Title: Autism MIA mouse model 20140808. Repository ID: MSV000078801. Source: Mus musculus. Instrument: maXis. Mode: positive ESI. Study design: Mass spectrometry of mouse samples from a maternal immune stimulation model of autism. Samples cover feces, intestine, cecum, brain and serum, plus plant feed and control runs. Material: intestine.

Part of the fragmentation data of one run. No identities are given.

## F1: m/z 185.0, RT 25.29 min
Mass | Abundance
125.0 | 1000
134.0 | 982
173.0 | 673
185.0 | 673
116.0 | 509
88.5 | 436
143.5 | 424
164.0 | 388
143.0 | 370
155.0 | 358
135.0 | 327
136.9 | 327
124.9 | 321
98.0 | 315
107.5 | 315
162.0 | 315
144.0 | 309
157.0 | 309

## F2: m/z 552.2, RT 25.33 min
Mass | Abundance
552.2 | 1000
75.0 | 463
525.3 | 441
520.7 | 404
532.7 | 368
434.1 | 360
314.3 | 346
470.8 | 346
475.0 | 316
531.1 | 316
537.8 | 316
429.9 | 302
511.7 | 302
418.3 | 294
462.2 | 294
550.2 | 294
149.1 | 287
428.2 | 279

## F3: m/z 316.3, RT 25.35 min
Mass | Abundance
316.3 | 1000
300.3 | 271
285.6 | 159
316.1 | 154
144.7 | 149
296.2 | 149
109.1 | 144
283.7 | 144
217.1 | 142
300.4 | 142
185.6 | 139
276.6 | 137
288.9 | 135
283.3 | 132
107.1 | 130
127.6 | 130
259.9 | 127
267.1 | 127

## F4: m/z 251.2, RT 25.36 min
Mass | Abundance
216.9 | 1000
234.9 | 490
126.5 | 419
200.1 | 406
217.9 | 368
242.0 | 368
228.0 | 342
203.9 | 335
191.9 | 329
200.9 | 329
212.9 | 329
239.9 | 329
172.9 | 323
195.9 | 323
199.0 | 323
208.9 | 323
232.9 | 323
250.9 | 316

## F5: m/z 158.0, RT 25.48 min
Mass | Abundance
143.0 | 1000
107.0 | 519
133.1 | 444
126.0 | 413
107.0 | 406
56.0 | 369
145.5 | 369
116.0 | 350
134.0 | 344
56.4 | 337
118.0 | 331
116.9 | 312
134.5 | 288
89.0 | 275
107.0 | 275
152.9 | 275
98.0 | 262
108.0 | 262

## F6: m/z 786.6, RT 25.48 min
Mass | Abundance
184.1 | 1000
786.6 | 817
784.6 | 581
668.2 | 372
641.9 | 344
166.1 | 331
786.7 | 291
185.1 | 284
743.2 | 284
600.5 | 263
649.5 | 243
612.3 | 236
738.7 | 236
783.5 | 236
158.5 | 209
684.7 | 209
726.7 | 203
565.3 | 196

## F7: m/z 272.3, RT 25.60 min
Mass | Abundance
272.3 | 1000
235.5 | 730
207.0 | 574
149.7 | 522
194.1 | 487
228.2 | 478
254.4 | 469
136.9 | 461
239.1 | 461
249.2 | 452
215.9 | 443
270.3 | 435
138.5 | 426
217.9 | 417
258.0 | 417
140.9 | 400
193.3 | 374
235.0 | 374

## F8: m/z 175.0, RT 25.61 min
Mass | Abundance
157.0 | 1000
175.0 | 983
139.0 | 771
141.5 | 517
164.5 | 508
153.0 | 500
128.0 | 491
165.0 | 475
118.0 | 458
109.2 | 449
164.5 | 449
134.0 | 424
142.0 | 407
98.0 | 390
98.5 | 390
136.0 | 381
120.0 | 373
139.0 | 373

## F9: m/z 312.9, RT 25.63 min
Mass | Abundance
106.1 | 1000
312.9 | 957
294.9 | 839
290.9 | 774
313.2 | 709
63.2 | 634
255.4 | 624
136.9 | 613
265.4 | 581
139.1 | 570
283.2 | 570
295.7 | 570
62.7 | 559
265.1 | 559
291.4 | 548
293.2 | 548
208.0 | 516
302.6 | 505

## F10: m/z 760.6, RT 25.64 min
Mass | Abundance
184.1 | 1000
760.6 | 727
384.7 | 343
721.6 | 331
584.3 | 314
716.7 | 314
440.2 | 297
561.3 | 297
692.4 | 285
56.3 | 279
494.4 | 273
601.5 | 267
175.0 | 262
564.5 | 262
574.5 | 244
104.1 | 238
594.8 | 233
626.7 | 233

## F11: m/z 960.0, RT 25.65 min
Mass | Abundance
960.0 | 1000
832.6 | 366
297.1 | 324
901.7 | 303
831.1 | 296
669.2 | 289
960.0 | 260
836.1 | 253
893.6 | 246
527.3 | 239
914.2 | 218
790.5 | 204
589.2 | 197
888.6 | 197
583.3 | 169
822.1 | 148
586.3 | 127
933.6 | 120

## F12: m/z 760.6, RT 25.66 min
Mass | Abundance
184.1 | 1000
760.6 | 497
758.6 | 306
683.4 | 301
185.1 | 284
108.3 | 273
95.7 | 251
115.0 | 251
125.0 | 251
548.2 | 246
228.1 | 240
237.0 | 235
638.2 | 224
282.3 | 219
584.3 | 213
568.3 | 202
679.2 | 197
738.9 | 191

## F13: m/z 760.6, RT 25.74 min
Mass | Abundance
184.1 | 1000
760.6 | 478
758.6 | 300
740.1 | 294
758.4 | 294
125.0 | 267
183.7 | 261
185.1 | 261
504.7 | 261
69.7 | 256
709.3 | 250
565.3 | 244
299.1 | 233
240.2 | 228
543.3 | 228
605.8 | 228
554.3 | 222
183.7 | 211

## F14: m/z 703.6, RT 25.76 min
Mass | Abundance
703.6 | 1000
184.1 | 690
631.1 | 359
570.4 | 337
185.1 | 304
162.1 | 283
264.3 | 266
637.5 | 261
95.2 | 250
393.5 | 250
172.8 | 245
699.8 | 245
51.7 | 239
660.4 | 239
532.8 | 234
650.4 | 234
79.1 | 228
125.0 | 223

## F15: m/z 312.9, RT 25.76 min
Mass | Abundance
313.2 | 1000
201.1 | 921
298.4 | 776
299.9 | 776
290.9 | 737
222.1 | 697
304.1 | 697
295.9 | 684
293.2 | 671
263.9 | 658
106.1 | 645
252.9 | 631
109.7 | 605
251.9 | 605
292.9 | 605
271.2 | 592
276.9 | 592
278.9 | 592

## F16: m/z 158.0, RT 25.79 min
Mass | Abundance
125.0 | 1000
134.0 | 881
143.0 | 856
137.1 | 508
133.0 | 500
126.1 | 491
67.0 | 483
140.0 | 483
158.0 | 483
127.5 | 466
124.5 | 441
75.1 | 432
125.5 | 424
126.0 | 424
96.5 | 415
81.4 | 407
107.0 | 407
57.0 | 381

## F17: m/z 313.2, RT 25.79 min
Mass | Abundance
313.2 | 1000
276.9 | 886
294.9 | 875
267.1 | 693
117.1 | 682
182.1 | 682
296.2 | 670
180.0 | 648
297.2 | 648
261.1 | 614
281.4 | 580
278.1 | 557
298.0 | 557
251.9 | 511
269.9 | 511
278.9 | 511
257.9 | 500
259.1 | 500

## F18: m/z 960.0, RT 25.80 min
Mass | Abundance
960.0 | 1000
613.3 | 305
866.1 | 274
848.6 | 256
919.3 | 256
808.1 | 250
899.9 | 244
957.5 | 244
851.7 | 238
918.1 | 226
873.6 | 219
427.3 | 213
678.7 | 201
878.0 | 201
644.2 | 189
770.3 | 189
810.6 | 183
851.5 | 183

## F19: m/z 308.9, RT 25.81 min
Mass | Abundance
309.1 | 1000
215.7 | 786
248.6 | 589
274.1 | 562
63.7 | 544
265.9 | 544
212.0 | 527
270.9 | 527
307.2 | 482
271.6 | 473
210.1 | 447
203.9 | 438
269.9 | 420
197.0 | 411
153.1 | 402
251.1 | 402
195.1 | 393
153.9 | 384

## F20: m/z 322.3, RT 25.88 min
Mass | Abundance
322.3 | 1000
299.1 | 641
121.1 | 484
281.6 | 445
285.0 | 438
279.6 | 422
299.2 | 422
299.4 | 414
240.4 | 406
291.6 | 391
254.1 | 383
290.9 | 383
292.1 | 359
253.0 | 352
276.9 | 352
300.1 | 344
253.2 | 336
300.6 | 336

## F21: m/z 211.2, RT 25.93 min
Mass | Abundance
187.5 | 1000
176.0 | 615
194.0 | 469
167.0 | 461
165.9 | 455
162.5 | 440
146.0 | 434
86.6 | 419
170.5 | 413
189.0 | 406
173.1 | 399
134.9 | 392
175.0 | 385
189.5 | 378
176.0 | 357
201.4 | 357
129.0 | 343
178.1 | 329

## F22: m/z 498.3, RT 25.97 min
Mass | Abundance
462.3 | 1000
480.3 | 609
321.9 | 513
455.0 | 513
460.8 | 478
174.7 | 435
463.5 | 409
415.7 | 400
259.2 | 391
396.3 | 383
167.1 | 374
184.1 | 374
330.2 | 374
489.6 | 374
194.1 | 365
457.7 | 365
464.8 | 365
188.1 | 356

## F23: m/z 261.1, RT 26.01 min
Mass | Abundance
261.1 | 1000
125.0 | 476
174.1 | 455
182.9 | 400
210.0 | 393
215.9 | 365
180.9 | 352
261.2 | 352
230.9 | 338
243.9 | 338
194.9 | 310
259.0 | 303
196.9 | 297
237.0 | 297
243.0 | 297
92.0 | 290
219.1 | 290
244.9 | 290

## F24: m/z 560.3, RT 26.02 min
Mass | Abundance
560.3 | 1000
450.8 | 291
558.3 | 291
532.0 | 264
142.1 | 244
462.5 | 236
499.0 | 228
396.2 | 220
466.4 | 205
416.3 | 201
379.8 | 185
401.2 | 181
465.0 | 181
483.2 | 181
497.7 | 181
498.0 | 181
543.3 | 181
115.1 | 173

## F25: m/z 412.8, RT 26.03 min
Mass | Abundance
339.2 | 1000
387.3 | 938
377.0 | 923
384.2 | 908
272.8 | 861
324.9 | 846
321.2 | 831
346.2 | 831
371.3 | 831
389.9 | 831
336.9 | 815
380.8 | 754
351.9 | 738
385.9 | 738
179.1 | 723
339.2 | 708
347.2 | 708
372.8 | 692

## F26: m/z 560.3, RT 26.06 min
Mass | Abundance
560.3 | 1000
462.8 | 517
126.0 | 467
449.6 | 442
507.3 | 442
225.1 | 425
271.1 | 425
461.5 | 425
500.2 | 425
515.4 | 400
560.3 | 400
77.7 | 375
448.7 | 350
499.8 | 350
416.2 | 342
523.8 | 342
560.3 | 342
321.3 | 325

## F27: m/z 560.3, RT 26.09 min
Mass | Abundance
560.3 | 1000
558.2 | 514
455.8 | 469
500.2 | 418
337.3 | 339
131.0 | 322
525.0 | 311
428.3 | 305
428.8 | 288
338.9 | 260
419.1 | 249
486.2 | 249
516.8 | 249
491.6 | 237
213.2 | 232
557.4 | 220
330.9 | 215
445.9 | 209

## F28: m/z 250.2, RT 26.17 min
Mass | Abundance
250.2 | 1000
235.0 | 760
212.9 | 637
164.9 | 404
227.1 | 404
208.9 | 397
216.9 | 384
188.0 | 377
226.4 | 356
230.6 | 336
199.4 | 315
152.8 | 308
241.9 | 308
187.9 | 301
191.1 | 294
232.1 | 294
208.6 | 288
222.6 | 281

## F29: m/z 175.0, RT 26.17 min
Mass | Abundance
175.0 | 1000
157.0 | 784
136.9 | 389
116.0 | 383
116.9 | 376
107.0 | 340
165.1 | 333
124.1 | 321
138.9 | 309
143.0 | 302
134.0 | 290
173.0 | 290
133.0 | 284
134.5 | 284
159.0 | 278
116.5 | 271
153.5 | 265
171.0 | 259

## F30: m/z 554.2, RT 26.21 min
Mass | Abundance
554.2 | 1000
536.2 | 653
120.7 | 611
519.2 | 570
537.2 | 496
324.9 | 488
459.0 | 488
333.4 | 479
371.2 | 463
511.0 | 430
516.3 | 430
387.2 | 421
455.2 | 413
107.1 | 405
289.2 | 405
528.0 | 405
297.1 | 388
500.3 | 388

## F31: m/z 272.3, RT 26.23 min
Mass | Abundance
270.3 | 1000
270.4 | 410
209.9 | 313
214.9 | 313
269.9 | 313
235.9 | 309
197.6 | 281
146.0 | 258
165.0 | 253
179.0 | 249
158.2 | 244
261.3 | 240
208.6 | 235
257.1 | 235
265.9 | 235
213.6 | 226
208.1 | 221
240.8 | 212

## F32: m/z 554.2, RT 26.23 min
Mass | Abundance
554.2 | 1000
537.2 | 306
536.2 | 225
518.2 | 182
425.2 | 82
137.1 | 81
155.1 | 81
551.3 | 81
536.6 | 78
500.2 | 76
451.7 | 75
385.3 | 72
526.2 | 72
500.3 | 71
256.3 | 70
267.2 | 70
145.1 | 68
494.0 | 68

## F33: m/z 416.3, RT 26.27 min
Mass | Abundance
416.3 | 1000
354.9 | 258
342.1 | 229
340.6 | 218
145.1 | 210
354.6 | 207
321.4 | 203
312.9 | 196
353.6 | 196
371.6 | 196
397.1 | 192
371.2 | 184
371.3 | 184
371.8 | 184
394.7 | 184
394.1 | 181
332.6 | 177
351.1 | 177

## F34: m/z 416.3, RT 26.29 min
Mass | Abundance
416.3 | 1000
416.4 | 248
358.2 | 186
284.6 | 183
129.5 | 166
314.6 | 163
285.6 | 158
342.2 | 151
364.6 | 149
367.6 | 144
390.9 | 144
91.0 | 139
397.6 | 139
129.1 | 131
268.6 | 131
365.9 | 131
368.1 | 131
305.6 | 129

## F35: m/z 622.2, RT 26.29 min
Mass | Abundance
622.2 | 1000
576.2 | 791
558.2 | 445
577.2 | 340
560.3 | 314
577.6 | 304
217.5 | 288
618.4 | 288
605.2 | 283
357.1 | 267
554.2 | 262
576.6 | 262
594.2 | 251
602.8 | 251
605.3 | 251
476.5 | 246
493.1 | 246
513.2 | 246

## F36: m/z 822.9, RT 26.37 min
Mass | Abundance
554.2 | 1000
822.9 | 941
555.3 | 604
561.3 | 591
560.3 | 422
274.9 | 357
815.9 | 351
480.3 | 325
557.8 | 312
616.3 | 305
735.2 | 305
759.2 | 292
554.3 | 286
716.2 | 279
540.2 | 273
554.8 | 273
804.4 | 273
462.3 | 266

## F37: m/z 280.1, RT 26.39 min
Mass | Abundance
268.6 | 1000
277.6 | 507
269.1 | 503
278.1 | 503
145.1 | 446
227.6 | 369
223.0 | 356
241.0 | 275
182.0 | 272
152.5 | 258
259.6 | 235
270.6 | 215
214.1 | 205
261.6 | 205
150.1 | 198
214.6 | 198
224.0 | 198
234.1 | 198

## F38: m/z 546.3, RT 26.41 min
Mass | Abundance
510.2 | 1000
510.7 | 933
538.3 | 546
511.2 | 370
502.2 | 336
484.2 | 321
519.2 | 316
536.2 | 272
501.2 | 238
520.2 | 207
500.2 | 205
546.3 | 187
528.3 | 172
377.2 | 160
328.4 | 151
118.1 | 145
480.3 | 140
529.8 | 140

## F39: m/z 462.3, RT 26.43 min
Mass | Abundance
126.0 | 1000
462.3 | 513
270.6 | 344
110.3 | 323
411.8 | 318
196.9 | 313
337.2 | 308
102.9 | 302
338.3 | 287
109.1 | 282
406.1 | 277
454.2 | 277
215.2 | 272
310.1 | 272
125.0 | 267
333.5 | 261
435.5 | 261
201.2 | 256

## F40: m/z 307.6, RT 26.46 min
Mass | Abundance
268.6 | 1000
220.6 | 377
240.6 | 362
269.6 | 354
200.1 | 261
280.6 | 257
277.6 | 253
233.6 | 237
288.1 | 233
197.1 | 229
241.8 | 226
266.6 | 226
271.1 | 226
239.6 | 222
227.6 | 218
267.6 | 218
280.6 | 214
259.6 | 210

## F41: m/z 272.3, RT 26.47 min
Mass | Abundance
272.3 | 1000
272.3 | 309
261.6 | 182
143.1 | 140
203.2 | 121
216.9 | 119
123.8 | 117
241.1 | 117
238.1 | 115
269.1 | 114
272.1 | 112
262.1 | 108
101.6 | 102
260.7 | 102
179.6 | 101
190.2 | 97
253.1 | 97
242.0 | 95

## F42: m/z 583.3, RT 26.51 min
Mass | Abundance
554.2 | 1000
583.3 | 795
550.2 | 485
319.2 | 455
538.3 | 420
563.3 | 415
532.2 | 340
564.2 | 310
568.3 | 310
155.0 | 300
307.2 | 300
477.2 | 300
547.3 | 300
268.6 | 295
557.3 | 295
291.1 | 280
339.3 | 280
543.7 | 270

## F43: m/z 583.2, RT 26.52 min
Mass | Abundance
583.3 | 1000
554.2 | 591
550.2 | 427
297.1 | 413
568.2 | 377
555.2 | 359
563.2 | 319
564.8 | 304
320.1 | 279
532.2 | 257
100.1 | 254
547.3 | 254
251.1 | 232
565.2 | 232
581.7 | 232
583.3 | 221
319.1 | 214
522.2 | 214

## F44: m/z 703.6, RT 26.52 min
Mass | Abundance
184.1 | 1000
554.3 | 261
638.2 | 249
177.1 | 237
657.9 | 232
510.3 | 224
589.2 | 224
125.0 | 216
474.2 | 216
563.8 | 216
703.6 | 212
82.2 | 208
681.8 | 208
459.4 | 203
561.2 | 195
692.2 | 191
52.9 | 187
560.3 | 187

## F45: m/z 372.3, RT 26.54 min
Mass | Abundance
372.3 | 1000
355.3 | 528
354.3 | 338
333.7 | 312
190.9 | 277
333.0 | 268
338.6 | 255
297.6 | 251
352.1 | 234
356.4 | 234
188.1 | 225
316.6 | 225
322.6 | 221
144.1 | 216
369.6 | 212
360.8 | 208
250.2 | 203
315.1 | 203

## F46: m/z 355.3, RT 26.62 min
Mass | Abundance
355.3 | 1000
323.8 | 563
317.1 | 532
269.1 | 516
331.3 | 484
289.5 | 460
305.6 | 452
311.6 | 452
315.1 | 452
343.8 | 444
347.5 | 444
355.3 | 444
315.4 | 428
351.2 | 413
352.2 | 413
352.3 | 405
289.6 | 397
201.6 | 389

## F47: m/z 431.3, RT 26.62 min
Mass | Abundance
431.3 | 1000
199.1 | 714
431.3 | 696
403.2 | 643
414.3 | 625
413.3 | 544
218.6 | 509
371.3 | 509
393.1 | 491
393.6 | 491
414.6 | 491
328.6 | 464
372.1 | 464
399.7 | 464
412.6 | 464
427.1 | 464
345.6 | 455
354.2 | 455

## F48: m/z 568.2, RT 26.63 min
Mass | Abundance
250.2 | 1000
554.3 | 889
520.0 | 875
533.6 | 847
519.8 | 792
507.3 | 764
489.3 | 750
282.3 | 736
373.3 | 722
462.2 | 722
534.2 | 708
389.4 | 694
514.1 | 694
553.3 | 694
457.2 | 681
516.2 | 681
537.7 | 667
191.2 | 653

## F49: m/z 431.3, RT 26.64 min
Mass | Abundance
431.3 | 1000
370.6 | 958
413.3 | 695
335.6 | 610
386.5 | 559
135.8 | 542
413.6 | 517
375.8 | 508
363.7 | 483
376.4 | 483
418.6 | 483
381.7 | 466
385.2 | 466
241.6 | 458
353.6 | 458
358.6 | 458
228.1 | 449
353.0 | 441

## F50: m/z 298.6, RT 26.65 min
Mass | Abundance
268.6 | 1000
280.1 | 571
277.6 | 457
257.2 | 419
278.1 | 359
240.6 | 354
155.1 | 332
240.6 | 326
242.6 | 326
269.2 | 326
181.1 | 304
262.6 | 299
264.0 | 299
214.6 | 293
269.6 | 293
240.2 | 288
244.1 | 288
261.2 | 288

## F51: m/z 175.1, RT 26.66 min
Mass | Abundance
175.0 | 1000
134.0 | 863
116.9 | 846
143.0 | 820
157.0 | 735
160.6 | 675
54.5 | 547
139.0 | 539
133.6 | 513
56.9 | 496
121.0 | 470
107.0 | 453
155.0 | 453
143.1 | 444
151.6 | 436
152.5 | 427
50.0 | 419
142.6 | 410

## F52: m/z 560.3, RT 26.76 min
Mass | Abundance
560.3 | 1000
558.2 | 254
557.3 | 172
457.3 | 156
134.6 | 140
396.9 | 140
518.5 | 135
461.1 | 126
512.2 | 124
380.9 | 117
485.8 | 114
520.7 | 112
555.3 | 112
560.4 | 112
498.9 | 105
435.1 | 100
522.3 | 98
540.2 | 98

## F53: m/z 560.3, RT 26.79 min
Mass | Abundance
560.3 | 1000
558.3 | 265
419.2 | 218
437.8 | 211
438.8 | 211
368.4 | 207
536.6 | 200
554.2 | 200
298.1 | 193
483.0 | 193
383.6 | 189
477.3 | 178
361.3 | 175
526.3 | 175
299.7 | 167
539.9 | 160
136.1 | 156
451.1 | 153

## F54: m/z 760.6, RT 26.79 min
Mass | Abundance
760.6 | 1000
184.1 | 812
184.1 | 376
408.7 | 358
660.1 | 345
758.5 | 333
326.3 | 315
701.4 | 309
223.1 | 303
112.2 | 291
634.2 | 291
673.6 | 291
216.9 | 285
699.9 | 285
757.6 | 285
751.0 | 260
714.7 | 255
475.2 | 249

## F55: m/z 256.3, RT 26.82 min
Mass | Abundance
256.3 | 1000
203.1 | 570
98.5 | 382
234.7 | 376
234.9 | 370
213.1 | 352
224.9 | 352
58.6 | 339
241.9 | 339
198.9 | 303
215.6 | 303
196.9 | 297
240.0 | 291
254.0 | 279
50.0 | 273
159.1 | 267
209.2 | 267
234.6 | 267

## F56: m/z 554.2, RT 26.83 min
Mass | Abundance
554.2 | 1000
536.2 | 378
537.2 | 184
552.2 | 181
549.2 | 112
508.7 | 111
247.6 | 106
190.1 | 103
253.6 | 93
519.2 | 93
271.5 | 88
413.3 | 86
312.5 | 85
284.2 | 83
336.6 | 83
371.3 | 83
452.7 | 83
498.1 | 83

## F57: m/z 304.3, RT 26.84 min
Mass | Abundance
304.3 | 1000
242.9 | 316
212.2 | 312
227.6 | 228
187.0 | 221
83.4 | 205
274.9 | 202
295.1 | 202
298.0 | 194
302.3 | 186
95.9 | 182
147.5 | 179
170.1 | 179
207.6 | 179
290.9 | 179
283.1 | 171
297.9 | 171
270.4 | 167

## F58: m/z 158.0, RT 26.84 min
Mass | Abundance
134.0 | 1000
143.0 | 792
116.0 | 698
107.0 | 490
98.6 | 415
103.9 | 403
135.0 | 396
134.5 | 371
148.1 | 365
143.5 | 352
94.3 | 327
154.5 | 321
89.5 | 314
113.5 | 314
134.5 | 302
137.8 | 296
116.9 | 289
125.0 | 289

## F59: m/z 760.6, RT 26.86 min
Mass | Abundance
184.1 | 1000
760.6 | 477
185.1 | 274
153.5 | 260
640.4 | 197
254.1 | 168
475.2 | 168
621.5 | 161
634.3 | 158
82.0 | 154
528.1 | 154
178.4 | 151
475.2 | 151
407.8 | 147
668.0 | 147
757.6 | 147
623.5 | 144
222.2 | 133

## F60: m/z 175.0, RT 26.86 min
Mass | Abundance
157.0 | 1000
175.0 | 915
135.0 | 430
125.0 | 400
160.6 | 382
127.9 | 364
132.0 | 352
149.0 | 352
162.1 | 327
97.1 | 315
142.4 | 315
147.0 | 315
175.1 | 309
160.1 | 291
104.9 | 273
107.2 | 267
138.9 | 260
158.0 | 260

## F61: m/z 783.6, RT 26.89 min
Mass | Abundance
184.1 | 1000
632.3 | 281
596.4 | 273
262.1 | 244
221.0 | 223
577.5 | 210
679.2 | 198
445.2 | 193
444.2 | 189
499.9 | 189
740.3 | 185
726.7 | 181
708.7 | 177
603.5 | 172
604.7 | 168
552.5 | 164
783.6 | 164
88.1 | 160

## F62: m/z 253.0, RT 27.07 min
Mass | Abundance
234.9 | 1000
218.9 | 341
212.9 | 290
226.2 | 280
109.0 | 276
250.9 | 276
216.9 | 271
237.6 | 271
121.1 | 257
198.6 | 257
213.9 | 248
230.9 | 243
186.9 | 238
229.0 | 234
235.2 | 234
253.0 | 234
177.9 | 224
198.8 | 224

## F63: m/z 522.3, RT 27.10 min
Mass | Abundance
341.3 | 1000
507.5 | 935
260.1 | 769
498.5 | 759
486.3 | 722
133.1 | 583
354.3 | 546
96.9 | 537
285.3 | 509
508.3 | 500
150.0 | 491
480.5 | 481
522.3 | 481
504.3 | 463
263.2 | 454
322.6 | 454
362.3 | 454
365.1 | 454

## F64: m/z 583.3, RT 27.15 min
Mass | Abundance
583.3 | 1000
343.1 | 418
495.2 | 399
540.2 | 379
568.0 | 379
486.3 | 346
353.6 | 340
251.1 | 333
511.6 | 333
284.1 | 327
173.0 | 314
252.1 | 314
569.3 | 314
271.1 | 307
204.1 | 301
464.9 | 301
424.0 | 294
504.2 | 288

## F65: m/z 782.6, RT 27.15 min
Mass | Abundance
184.1 | 1000
203.2 | 477
516.4 | 430
325.2 | 404
611.1 | 371
631.7 | 344
720.7 | 331
496.1 | 318
641.4 | 311
221.1 | 298
677.0 | 292
62.5 | 285
184.1 | 285
770.7 | 278
782.4 | 278
705.7 | 271
760.9 | 271
763.0 | 271

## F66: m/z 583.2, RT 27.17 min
Mass | Abundance
583.3 | 1000
343.1 | 583
495.2 | 382
284.1 | 284
496.2 | 278
553.2 | 274
540.2 | 224
495.2 | 218
402.2 | 208
494.8 | 196
532.0 | 189
480.7 | 186
377.9 | 180
160.1 | 177
283.1 | 177
360.2 | 177
495.2 | 173
154.4 | 170

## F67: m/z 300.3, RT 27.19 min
Mass | Abundance
300.3 | 1000
252.9 | 290
140.9 | 274
254.9 | 270
280.9 | 266
300.3 | 266
265.3 | 242
212.9 | 214
230.9 | 206
277.2 | 206
131.5 | 198
142.9 | 198
279.1 | 198
268.6 | 194
292.2 | 190
185.1 | 185
231.1 | 181
232.6 | 181

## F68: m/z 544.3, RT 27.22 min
Mass | Abundance
498.5 | 1000
145.1 | 536
273.2 | 536
541.8 | 512
544.3 | 512
118.8 | 480
507.5 | 480
316.9 | 449
337.9 | 449
361.3 | 433
316.5 | 417
325.3 | 402
518.6 | 394
507.5 | 378
399.2 | 370
507.5 | 370
439.7 | 362
480.8 | 354

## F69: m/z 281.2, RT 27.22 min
Mass | Abundance
281.2 | 1000
171.1 | 486
268.6 | 347
157.5 | 341
260.0 | 341
146.0 | 335
239.9 | 330
229.9 | 324
256.4 | 324
271.6 | 318
276.6 | 306
249.6 | 295
132.6 | 283
241.1 | 272
215.9 | 266
261.1 | 266
269.9 | 266
279.2 | 254

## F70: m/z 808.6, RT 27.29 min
Mass | Abundance
808.6 | 1000
624.5 | 414
675.7 | 406
355.2 | 396
531.8 | 396
147.0 | 387
79.7 | 378
724.7 | 378
793.5 | 351
184.1 | 342
700.0 | 342
346.3 | 333
252.4 | 324
675.7 | 324
766.2 | 324
583.2 | 315
648.3 | 306
663.4 | 306

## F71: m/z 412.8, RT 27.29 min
Mass | Abundance
370.9 | 1000
321.2 | 639
338.2 | 608
372.3 | 592
385.6 | 539
346.6 | 508
396.3 | 485
140.5 | 461
362.3 | 454
401.2 | 454
181.0 | 446
331.6 | 431
357.2 | 431
247.1 | 400
358.2 | 400
163.0 | 392
412.7 | 392
325.2 | 377

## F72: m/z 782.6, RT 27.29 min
Mass | Abundance
184.1 | 1000
782.6 | 192
457.1 | 166
657.7 | 145
720.6 | 142
576.6 | 139
727.9 | 136
125.0 | 133
605.3 | 130
780.5 | 130
377.3 | 127
56.4 | 124
237.2 | 124
575.5 | 124
779.3 | 121
524.2 | 118
185.1 | 115
668.2 | 115

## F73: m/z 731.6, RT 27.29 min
Mass | Abundance
184.1 | 1000
694.2 | 393
682.8 | 385
656.4 | 378
731.6 | 355
670.7 | 341
145.1 | 326
326.1 | 319
727.6 | 304
643.2 | 289
484.2 | 281
441.5 | 259
639.2 | 259
694.8 | 259
177.1 | 252
638.7 | 252
585.7 | 237
334.9 | 222

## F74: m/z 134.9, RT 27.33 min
Mass | Abundance
125.0 | 1000
116.9 | 623
107.0 | 491
108.0 | 491
98.0 | 465
132.5 | 456
78.3 | 395
114.5 | 386
116.0 | 386
116.9 | 360
106.1 | 333
118.1 | 333
126.0 | 237
134.9 | 211
